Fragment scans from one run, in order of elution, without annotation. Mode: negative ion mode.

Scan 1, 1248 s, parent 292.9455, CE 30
LARGE (over 20%):
274.881, 232.924

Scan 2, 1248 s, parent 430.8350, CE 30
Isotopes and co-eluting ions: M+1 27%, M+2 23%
LARGE (over 20%):
412.825

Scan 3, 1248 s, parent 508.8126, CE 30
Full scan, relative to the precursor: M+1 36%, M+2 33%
LARGE (over 20%):
508.812, 490.802
SMALL (up to 20%):
412.824

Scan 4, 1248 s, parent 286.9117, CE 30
LARGE (over 20%):
232.924

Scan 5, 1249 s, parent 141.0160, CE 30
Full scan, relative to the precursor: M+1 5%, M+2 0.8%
LARGE (over 20%):
87.688, 85.488, 80.791, 74.719, 59.013, 53.803
SMALL (up to 20%):
131.760, 127.118, 103.691, 53.880, 53.793

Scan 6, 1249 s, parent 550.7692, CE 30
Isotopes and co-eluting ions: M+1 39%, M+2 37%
LARGE (over 20%):
550.769, 532.758
SMALL (up to 20%):
532.260, 508.812, 373.797, 274.881, 268.721, 238.967, 134.045, 102.848, 58.970

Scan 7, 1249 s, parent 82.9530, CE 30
LARGE (over 20%):
82.953
SMALL (up to 20%):
66.958

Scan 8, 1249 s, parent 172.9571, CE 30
LARGE (over 20%):
154.946
SMALL (up to 20%):
172.957

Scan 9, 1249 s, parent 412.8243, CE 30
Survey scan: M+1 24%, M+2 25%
LARGE (over 20%):
412.825
SMALL (up to 20%):
370.868, 254.906, 82.953

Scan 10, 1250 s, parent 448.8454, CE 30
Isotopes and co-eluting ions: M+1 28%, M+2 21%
LARGE (over 20%):
412.825

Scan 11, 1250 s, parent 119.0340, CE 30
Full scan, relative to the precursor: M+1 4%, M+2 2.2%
LARGE (over 20%):
105.031, 99.999, 94.029, 88.926, 65.938, 61.017

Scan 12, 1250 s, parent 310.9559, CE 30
LARGE (over 20%):
292.891, 274.881
SMALL (up to 20%):
232.924

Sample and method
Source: Mus musculus
Acquired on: Thermo Q Exactive HF-X Orbitrap
Preparation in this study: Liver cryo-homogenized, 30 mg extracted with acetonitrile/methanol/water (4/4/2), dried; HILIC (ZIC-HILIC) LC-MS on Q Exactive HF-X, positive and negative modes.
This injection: method: HILIC negative mode; genotype: hepatic Pptc7 knockout; extract: acetonitrile/methanol/water 4/4/2; treatment: fasting 18 h; material: Liver
Title: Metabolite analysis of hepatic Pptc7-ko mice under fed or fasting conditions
